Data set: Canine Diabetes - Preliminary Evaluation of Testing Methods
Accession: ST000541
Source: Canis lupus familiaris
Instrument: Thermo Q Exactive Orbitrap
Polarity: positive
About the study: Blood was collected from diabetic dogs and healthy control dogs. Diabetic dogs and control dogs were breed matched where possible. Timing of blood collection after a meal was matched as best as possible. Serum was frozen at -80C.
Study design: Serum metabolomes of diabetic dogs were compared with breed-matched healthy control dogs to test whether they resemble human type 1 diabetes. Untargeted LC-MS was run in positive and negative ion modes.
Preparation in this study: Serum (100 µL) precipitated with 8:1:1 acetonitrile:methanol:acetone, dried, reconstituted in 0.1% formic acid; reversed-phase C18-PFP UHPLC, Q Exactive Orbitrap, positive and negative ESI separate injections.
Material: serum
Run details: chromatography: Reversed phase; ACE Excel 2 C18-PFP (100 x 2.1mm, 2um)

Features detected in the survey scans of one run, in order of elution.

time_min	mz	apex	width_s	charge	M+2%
0.76	186.1232	2.7e5	2	-	-
0.76	211.1159	1.8e5	2	-	-
0.76	83.0215	1.1e6	4	-	-
0.76	170.0420	6.7e5	3	1	-
0.76	353.0800	6.3e5	1	1	-
0.76	331.0973	4.9e5	2	-	-
0.76	70.0649	2.7e5	1	-	-
0.76	205.0237	2.4e5	2	-	-
0.76	210.9675	2.3e5	2	-	-
0.77	214.0582	1.4e6	2	1	5
0.77	363.1298	5.2e5	2	1	-
0.77	144.9919	3.4e5	5	-	-
0.77	358.2074	3.2e5	1	-	-
0.77	308.2169	1.2e6	1	1	-
0.77	315.1627	9.2e5	1	1	-
0.77	210.0165	9.0e5	2	1	7
0.77	373.1796	8.3e5	2	1	-
0.77	156.0418	8.0e5	1	-	-
0.77	305.1130	6.2e5	1	-	-
0.77	74.0233	4.3e5	3	-	-
0.77	341.1478	3.8e5	2	1	-
0.77	164.1279	3.6e5	1	-	-
0.77	385.1120	2.9e5	1	-	-
0.77	203.9791	2.6e5	3	-	-
0.78	220.0662	1.2e6	2	1	-
0.78	351.1975	7.3e5	2	1	-
0.78	180.0431	3.7e5	2	-	-
0.78	100.0500	3.6e5	1	-	-
0.78	217.1289	2.7e5	1	-	-
0.78	395.1610	2.1e5	1	-	-
0.78	149.0264	1.1e6	3	-	-
0.78	164.0915	9.1e5	3	-	-
0.78	113.0708	7.9e5	2	1	-
0.78	119.0337	7.6e5	2	-	-
0.78	177.0993	6.1e5	2	-	-
0.78	223.9651	4.5e5	4	-	-
0.78	70.0650	4.0e5	2	-	-
0.78	265.0223	3.1e5	4	-	-
0.78	133.0966	2.7e5	2	-	-
0.78	114.0912	1.9e5	6	-	-
0.78	93.0545	1.0e6	2	-	-
0.78	75.0440	3.9e5	2	-	-
0.78	130.0976	2.4e5	2	-	-
0.78	74.0600	7.7e5	5	-	-
0.78	115.0361	7.5e5	2	-	-
0.78	177.0066	5.1e5	2	-	-
0.78	144.0086	3.7e5	4	-	-
0.78	219.0100	2.1e5	2	-	-
0.78	273.1200	2.0e5	1	-	-
0.78	91.0389	1.9e5	2	-	-
0.79	208.0811	1.1e6	2	-	-
0.79	171.1486	1.8e5	4	-	-
0.79	163.0707	1.8e5	2	-	-
0.79	88.5207	2.0e5	7	-	-
0.79	372.0926	1.9e5	1	-	-
0.79	360.0267	1.8e5	2	-	-
0.79	145.0260	3.9e5	1	-	-
0.79	100.0288	3.5e5	4	-	-
0.79	113.0961	2.9e5	31	-	-
0.79	219.0832	2.9e5	2	-	-
0.79	248.9464	2.4e5	2	-	-
0.80	203.0146	8.9e5	2	-	-
0.80	243.0032	7.7e5	2	-	-
0.80	310.1123	5.6e5	3	1	-
0.80	230.0630	5.6e5	2	-	-
0.80	148.0962	5.5e5	2	-	-
0.80	138.0239	4.2e5	2	-	-
0.80	332.0937	3.3e5	2	-	-
0.80	317.0945	3.1e5	2	-	-
0.80	95.5227	2.0e5	2	-	-
0.80	156.0626	1.9e5	2	-	-
0.80	160.9641	1.9e5	2	-	-
0.80	401.0465	1.8e5	1	-	-
0.80	113.0318	9.3e5	2	-	-
0.80	131.0563	7.5e5	2	-	-
0.80	88.0756	5.7e5	21	-	-
0.80	160.0478	5.2e5	2	-	-
0.80	238.9908	4.1e5	2	-	-
0.80	171.1376	3.7e5	23	-	-
0.80	73.0396	3.3e5	2	-	-
0.80	177.1593	2.6e5	1	-	-
0.80	171.1012	2.1e5	5	-	-
0.80	355.0410	1.8e5	1	-	-
0.80	137.5264	1.1e6	2	-	-
0.80	178.0243	7.8e5	1	-	-
0.80	140.0291	6.7e5	2	-	-
0.80	225.1072	4.0e5	2	-	-
0.80	168.0428	2.6e5	2	-	-
0.80	99.0186	2.5e5	2	-	-
0.80	119.5156	2.2e5	2	-	-
0.80	189.0337	1.9e5	2	-	-
0.81	178.0891	9.2e5	2	-	-
0.81	215.9992	4.2e5	2	-	-
0.81	160.0963	4.2e5	2	-	-
0.81	149.0341	3.4e5	2	-	-
0.81	105.0674	2.8e5	2	-	-
0.81	136.5074	2.6e5	2	-	-
0.81	176.0773	2.1e5	1	-	-
0.81	186.0104	2.0e5	1	-	-
0.81	260.0581	5.6e5	2	-	-
0.81	139.5308	3.0e5	4	-	-
0.81	198.1233	2.8e5	2	-	-
0.81	189.0226	2.7e5	1	-	-
0.81	407.0709	1.9e5	1	-	-
0.81	105.1040	4.2e5	2	-	-
0.81	127.1119	2.8e5	1	-	-
0.81	148.0428	2.5e5	2	-	-
0.81	153.0908	2.3e5	12	-	-
0.81	361.0623	1.9e5	2	-	-
0.82	146.0809	1.3e6	3	-	-
0.82	143.5430	2.0e5	1	-	-
0.82	206.0454	2.0e5	2	-	-
0.82	165.0755	1.4e6	4	-	-
0.82	99.0440	1.3e6	4	-	-
0.82	263.0702	7.2e5	1	2	-
0.82	111.0440	7.0e5	4	-	-
0.82	184.0631	5.0e5	2	-	-
0.82	243.1829	3.5e5	2	-	-
0.82	173.0417	3.3e5	4	-	-
0.82	111.0804	3.1e5	24	-	-
0.82	190.0418	2.4e5	1	-	-
0.82	413.0954	2.1e5	2	-	-
0.82	254.9709	2.0e5	2	-	-
0.82	128.0758	1.9e5	1	-	-
0.82	140.5385	1.2e6	2	-	-
0.82	249.0275	1.0e6	3	-	-
0.82	264.9996	6.5e5	2	-	-
0.82	87.0441	6.1e5	9	-	-
0.82	143.1065	5.7e5	49	-	-
0.82	177.0865	5.7e5	2	-	-
0.82	152.0467	5.6e5	3	-	-
0.82	191.1020	5.1e5	2	-	-
0.82	81.0334	4.5e5	2	-	-
0.82	115.0868	4.3e5	2	-	-
0.82	266.0826	3.7e5	1	-	-
0.82	139.1115	2.9e5	24	-	-
0.82	192.5353	2.5e5	2	-	-
0.82	192.0459	2.3e5	2	-	-
0.82	83.0491	2.1e5	2	-	-
0.82	204.5619	2.0e5	1	-	-
0.82	171.1488	1.7e5	1	-	-
0.82	73.0284	1.7e5	1	-	-
0.83	266.1236	6.8e5	2	-	-
0.83	192.0350	3.5e5	2	-	-
0.83	176.0663	2.3e5	2	-	-
0.83	275.1340	9.5e5	2	-	-
0.83	384.0618	2.9e5	2	1	-
0.83	156.0263	2.5e5	2	-	-
0.83	143.0701	4.1e5	20	-	-
0.83	155.1063	3.6e5	2	-	-
0.83	142.0611	2.2e5	1	-	-
0.83	74.0712	2.1e5	1	-	-
0.83	246.1807	2.0e5	1	-	-
0.83	140.0190	1.8e5	2	-	-
0.84	363.0879	5.2e5	2	-	-
0.84	135.0844	4.2e5	4	-	-
0.84	111.0552	3.7e5	2	-	-
0.84	180.0687	2.8e5	2	-	-
0.84	401.0345	2.5e5	2	-	-
0.84	271.9433	1.8e5	2	-	-
0.84	297.1107	1.1e6	1	-	-
0.84	159.0620	5.7e5	3	-	-
0.84	226.0551	5.3e5	5	-	-
0.84	220.0035	4.9e5	2	-	-
0.84	114.0549	4.9e5	11	-	-
0.84	133.0495	3.6e5	3	-	-
0.84	74.0234	2.4e5	2	-	-
0.84	205.0814	6.7e5	2	-	-
0.84	122.5277	6.1e5	3	-	-
0.84	200.0226	4.2e5	2	-	-
0.84	262.1023	2.9e5	2	-	-
0.84	188.1752	2.0e5	2	-	-
0.84	127.0752	6.3e5	88	-	-
0.84	231.0105	6.2e5	4	-	-
0.84	226.0113	5.3e5	2	-	-
0.84	84.9596	4.9e5	3	-	-
0.84	91.0274	4.5e5	1	-	-
0.84	109.1010	3.1e5	19	-	-
0.84	125.0596	2.9e5	20	-	-
0.84	245.1238	2.8e5	1	-	-
0.84	154.1069	2.0e5	2	-	-
0.84	99.0803	1.8e5	5	-	-
0.85	246.1440	8.6e5	2	-	-
0.85	211.0431	6.6e5	2	-	-
0.85	160.0340	4.1e5	2	-	-
0.85	88.0392	3.1e5	6	-	-
0.85	206.1129	3.0e5	2	-	-
0.85	266.0003	2.5e5	2	-	-
0.85	71.0727	2.1e5	2	-	-
0.85	141.0543	1.9e5	7	-	-
0.85	119.0696	5.7e5	2	-	-
0.85	112.0502	4.0e5	2	-	-
0.85	113.0232	3.6e5	296	-	-
0.85	117.5359	3.0e5	2	-	-
0.85	258.1192	2.0e5	1	-	-
0.85	257.0735	1.0e6	1	-	-
0.85	134.0266	6.3e5	2	-	-
0.85	125.0959	4.4e5	21	-	-
0.85	198.0250	2.8e5	2	-	-
0.85	273.0476	2.5e5	1	-	-
